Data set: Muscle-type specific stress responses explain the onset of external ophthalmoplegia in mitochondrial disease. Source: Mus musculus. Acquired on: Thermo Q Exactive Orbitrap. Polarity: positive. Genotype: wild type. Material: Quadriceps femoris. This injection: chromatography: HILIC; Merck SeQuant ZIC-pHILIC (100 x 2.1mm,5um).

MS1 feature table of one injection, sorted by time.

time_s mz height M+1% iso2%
668 133.074 1.4e6 - -
668 137.042 1.0e6 - -
668 366.080 4.7e5 - -
668 474.069 4.1e5 - -
668 575.161 1.4e5 - -
668 384.295 1.3e5 - -
668 776.084 1.3e5 - -
669 119.035 5.2e5 - -
669 137.053 4.3e5 - -
669 429.040 2.3e5 - -
669 348.362 1.6e5 - -
669 306.264 1.5e5 - -
669 114.055 1.2e5 - -
669 69.034 9.3e4 - -
670 349.032 2.2e6 - -
670 137.040 7.6e5 - -
670 77.453 4.7e5 - -
670 115.039 4.0e5 - -
670 348.876 3.8e5 - -
670 560.143 3.1e5 - -
670 150.091 2.1e5 - -
670 735.057 1.6e5 - -
670 67.029 1.3e5 - -
671 142.026 5.8e5 - -
672 138.043 2.3e6 5 -
672 77.454 2.1e6 - -
672 394.112 1.0e6 - -
672 98.984 9.7e5 - -
672 230.043 8.2e5 - -
672 241.049 6.1e5 - -
672 87.262 5.6e5 - -
672 320.092 4.8e5 - -
672 77.566 4.2e5 - -
672 193.144 3.7e5 - -
672 412.050 2.9e5 - -
672 331.044 2.6e5 - -
672 192.032 2.4e5 - -
672 133.050 2.4e5 - -
672 196.170 2.3e5 - -
672 213.094 2.2e5 - -
672 149.023 2.1e5 - -
672 180.087 2.0e5 - -
672 204.098 1.5e5 - -
672 64.340 1.4e5 - -
672 102.128 1.4e5 - -
672 349.751 1.2e5 - -
672 110.034 1.1e5 - -
672 91.687 1.0e5 - -
673 233.113 6.2e5 - -
673 57.034 1.3e5 - -
673 178.072 1.3e5 - -
674 490.074 1.1e6 - -
674 97.026 5.4e5 - -
674 160.062 1.5e5 - -
676 452.118 4.1e5 - -
676 384.150 2.5e5 - -
676 395.116 1.9e5 - -
676 191.111 1.1e5 - -
676 164.067 1.1e5 - -
677 142.026 1.2e6 - -
677 371.037 5.4e5 - -
677 504.124 3.3e5 - -
677 427.032 3.1e5 - -
677 195.088 2.0e5 - -
677 139.018 1.6e5 - -
677 98.032 1.6e5 - -
677 234.145 1.1e5 - -
678 491.077 1.9e5 - -
678 158.081 1.4e5 - -
678 67.029 9.6e4 - -
679 248.053 1.4e6 - -
679 143.118 4.9e5 - -
679 261.119 2.6e5 - -
679 243.109 2.1e5 - -
679 672.106 2.0e5 - -
679 212.085 1.8e5 - -
679 221.077 1.8e5 - -
679 289.162 1.4e5 - -
679 262.151 1.4e5 - -
679 158.165 9.9e4 - -
680 324.059 2.0e6 12 -
680 59.061 1.8e6 - -
680 82.053 1.1e6 - -
680 123.055 1.1e6 - -
680 100.076 4.6e5 - -
680 81.045 4.5e5 - -
680 175.083 4.1e5 - -
680 110.071 3.9e5 - -
680 304.161 2.6e5 - -
680 86.060 2.6e5 - -
680 126.091 1.6e5 - -
680 550.234 1.2e5 - -
680 102.066 1.1e5 - -
680 106.050 1.1e5 - -
681 213.016 1.7e6 8 -
681 219.098 7.0e5 - -
681 284.197 1.5e5 - -
681 461.046 1.1e5 - -
681 148.060 9.7e4 - -
683 276.084 2.3e5 - -
684 447.031 1.5e6 12 -
684 335.074 5.3e5 9 -
684 205.082 2.6e5 - -
684 217.082 1.8e5 - -
684 254.042 1.4e5 - -
685 389.132 2.8e5 14 -
685 545.008 1.8e5 - -
685 132.072 1.1e5 - -
685 121.068 9.8e4 - -
686 276.156 3.0e5 13 -
686 219.134 2.6e5 10 -
686 262.140 1.8e5 - -
687 603.153 9.6e5 20 7
687 98.984 5.0e5 - -
687 505.176 2.7e5 24 -
687 263.053 1.8e5 - -
687 357.934 1.6e5 - -
687 511.107 1.6e5 - -
687 278.064 1.1e5 - -
689 487.166 2.9e5 19 -
689 58.022 2.1e5 - -
689 342.140 1.8e5 - -
689 701.130 1.0e5 - -
690 392.915 6.3e5 - -
690 325.113 4.3e5 17 -
690 490.892 3.2e5 - -
690 414.884 2.3e5 18 18
690 288.129 1.4e5 - -
690 703.872 1.4e5 - -
691 98.984 6.2e5 - -
692 116.011 1.7e6 - -
692 196.961 1.3e6 - -
692 311.964 9.5e5 - -
692 409.941 8.7e5 - -
692 213.988 7.9e5 - -
692 507.919 6.5e5 - -
692 447.067 6.0e5 13 -
692 294.938 5.0e5 - -
692 605.895 2.8e5 - -
692 588.869 1.4e5 - -
692 132.073 1.2e5 - -
692 163.060 9.9e4 - -
693 300.984 1.5e5 - -
694 116.107 2.7e5 - -
694 140.011 1.9e5 - -
696 83.060 2.6e6 - -
696 118.086 2.5e6 - -
696 353.921 1.2e5 - -
697 191.066 7.3e5 5 -
697 171.005 3.4e5 - -
697 256.928 2.6e5 - -
697 336.894 2.3e5 - -
697 237.016 1.0e5 - -
698 261.037 2.9e5 - -
698 416.860 2.1e5 - -
698 219.005 2.0e5 - -
698 273.037 1.9e5 - -
698 243.027 1.7e5 - -
698 190.119 1.4e5 - -
698 358.172 9.8e4 - -
700 400.145 2.4e5 17 -
703 281.600 3.0e5 28 -
703 427.095 2.2e5 17 -
703 273.119 9.5e4 - -
704 123.055 7.6e5 - -
704 198.097 2.2e5 - -
704 218.125 1.7e5 - -
704 366.108 1.1e5 - -
705 291.130 4.3e5 11 -
705 619.257 1.0e5 - -
708 83.060 2.3e6 - -
708 137.046 2.0e6 - -
708 90.055 9.2e5 - -
708 81.045 3.3e5 - -
709 405.009 1.1e5 - -
710 362.119 2.1e5 15 -
710 584.089 1.5e5 24 -
711 431.177 1.6e5 20 -
711 538.084 1.4e5 - -
711 684.256 1.3e5 30 -
714 132.073 1.4e5 - -
715 233.077 1.5e5 - -
715 74.098 9.4e4 - -
717 59.061 1.7e6 - -
717 152.057 1.4e6 5 -
717 61.040 8.2e5 - -
717 462.042 3.5e5 14 -
717 142.086 1.4e5 - -
717 97.029 9.1e4 - -
718 83.060 2.4e6 - -
718 104.071 1.4e6 - -
718 82.053 7.0e5 - -
718 249.108 1.2e5 - -
718 349.172 1.0e5 49 -
721 242.642 2.1e6 20 -
721 484.277 1.3e5 - -
721 277.103 9.5e4 - -
722 278.064 2.8e5 - -
723 566.078 1.2e5 - -
727 132.081 2.4e6 - -
